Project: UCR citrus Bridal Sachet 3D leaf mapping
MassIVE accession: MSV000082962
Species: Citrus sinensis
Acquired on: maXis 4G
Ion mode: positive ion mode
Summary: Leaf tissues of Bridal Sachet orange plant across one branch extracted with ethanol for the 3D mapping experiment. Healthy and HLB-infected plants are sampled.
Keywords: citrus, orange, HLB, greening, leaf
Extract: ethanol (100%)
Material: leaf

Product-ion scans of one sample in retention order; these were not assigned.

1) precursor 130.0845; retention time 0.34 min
(84.079,16) (84.961,12) (100.990,6) (113.059,5) (130.085,100)

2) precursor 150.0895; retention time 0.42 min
(91.052,24) (102.969,7) (130.962,5) (135.067,9) (150.093,100)

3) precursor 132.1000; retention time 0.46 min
(86.097,49) (114.937,6) (132.101,100)

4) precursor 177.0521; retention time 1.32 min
(116.980,11) (117.032,25) (125.005,9) (128.947,12) (131.982,8) (145.026,43) (149.060,13) (150.069,10) (155.964,8) (177.052,100)

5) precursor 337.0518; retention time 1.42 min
(187.017,11) (188.969,10) (197.010,9) (215.016,6) (221.094,9) (230.876,6) (234.950,8) (277.066,10) (322.779,8) (337.050,100)

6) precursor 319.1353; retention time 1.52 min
(105.036,7) (106.034,15) (191.063,6) (231.074,5) (269.134,5) (319.133,100)

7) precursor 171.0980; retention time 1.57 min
(95.036,13) (107.958,17) (134.966,10) (171.096,100)

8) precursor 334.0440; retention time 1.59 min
(105.032,100) (106.038,24) (124.953,13) (139.007,14) (145.028,11) (165.036,11) (175.010,12) (178.999,12) (193.004,11) (227.022,11)

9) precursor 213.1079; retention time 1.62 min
(105.033,19) (165.094,3) (174.993,4) (177.056,9) (188.971,6) (192.004,4) (193.002,5) (194.999,5) (207.009,4) (213.108,100)

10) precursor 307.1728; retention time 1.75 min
(89.043,11) (99.042,9) (127.038,16) (165.064,9) (177.052,42) (193.007,13) (213.033,11) (231.042,17) (298.203,9) (307.175,100)

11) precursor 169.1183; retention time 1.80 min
(109.065,12) (112.074,10) (114.041,9) (144.954,4) (154.054,7) (158.978,8) (160.047,7) (169.119,100)

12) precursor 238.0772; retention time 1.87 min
(126.044,17) (133.096,16) (163.043,24) (173.008,16) (177.230,15) (206.042,21) (213.928,24) (220.133,16) (227.095,16) (238.076,100)

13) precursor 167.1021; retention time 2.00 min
(84.960,20) (104.031,8) (108.042,10) (143.036,3) (143.993,18) (152.011,10) (158.999,6) (159.966,6) (162.011,6) (167.101,100)

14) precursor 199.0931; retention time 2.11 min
(102.099,8) (137.071,10) (151.002,7) (160.999,9) (165.094,8) (174.089,8) (176.969,7) (177.057,7) (191.082,9) (199.090,100)

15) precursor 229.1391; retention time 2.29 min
(87.043,7) (113.965,7) (141.956,7) (165.997,7) (183.036,9) (198.934,5) (204.956,9) (229.139,100)

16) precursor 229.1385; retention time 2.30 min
(128.029,7) (163.938,6) (168.997,5) (171.020,5) (181.945,7) (186.954,7) (191.021,5) (204.971,11) (219.092,7) (229.139,100)

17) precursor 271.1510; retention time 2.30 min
(141.021,5) (165.004,4) (167.924,10) (172.088,8) (187.117,6) (201.077,5) (202.963,7) (244.915,5) (271.149,100)

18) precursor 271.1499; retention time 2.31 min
(133.976,4) (149.098,4) (175.004,4) (178.998,5) (183.046,4) (209.032,4) (230.035,4) (247.094,4) (251.004,4) (271.151,100)

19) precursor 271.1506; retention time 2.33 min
(95.086,11) (151.964,13) (170.964,12) (183.056,5) (211.073,8) (212.206,10) (271.151,100)

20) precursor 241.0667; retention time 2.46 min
(153.995,9) (181.051,20) (186.036,14) (194.084,10) (207.036,20) (211.017,10) (220.028,24) (227.019,42) (229.033,42) (241.066,100)

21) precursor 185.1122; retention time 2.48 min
(89.041,6) (128.949,6) (148.956,5) (159.060,5) (161.961,7) (162.012,7) (163.118,5) (172.953,7) (180.013,10) (185.113,100)

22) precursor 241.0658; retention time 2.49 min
(107.083,8) (139.022,8) (181.047,19) (182.954,8) (199.028,11) (213.060,8) (218.054,10) (221.082,8) (229.037,14) (241.064,100)

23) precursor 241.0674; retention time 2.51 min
(123.056,12) (124.990,11) (133.967,16) (159.067,16) (181.045,11) (181.082,11) (201.004,10) (229.041,12) (232.040,14) (241.069,100)

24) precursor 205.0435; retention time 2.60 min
(112.992,15) (142.964,9) (158.995,37) (159.994,11) (171.048,46) (177.004,12) (184.971,10) (191.019,15) (192.050,12) (205.045,100)

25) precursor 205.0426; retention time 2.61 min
(99.083,7) (105.069,26) (132.033,7) (171.046,24) (177.007,9) (192.050,11) (195.118,6) (201.004,8) (202.996,8) (205.041,100)

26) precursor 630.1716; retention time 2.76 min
(85.026,20) (153.013,22) (303.083,100) (304.086,26) (377.051,25) (395.063,16) (449.147,21) (465.137,17) (476.111,53) (630.172,86)

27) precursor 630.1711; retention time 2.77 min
(153.015,15) (177.057,16) (303.085,100) (304.084,25) (377.053,14) (395.061,16) (449.149,17) (465.141,12) (476.114,66) (630.172,83)

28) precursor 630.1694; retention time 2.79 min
(129.054,14) (153.016,47) (177.052,46) (303.083,100) (331.103,16) (359.056,16) (449.145,25) (465.137,18) (476.116,58) (630.172,69)

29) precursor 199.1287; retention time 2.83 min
(155.974,10) (157.069,10) (158.960,8) (181.119,10) (193.970,13) (199.128,100)

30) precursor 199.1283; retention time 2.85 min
(139.043,8) (147.049,7) (151.036,7) (158.965,13) (174.969,7) (174.990,6) (180.079,11) (191.067,6) (195.024,7) (199.130,100)
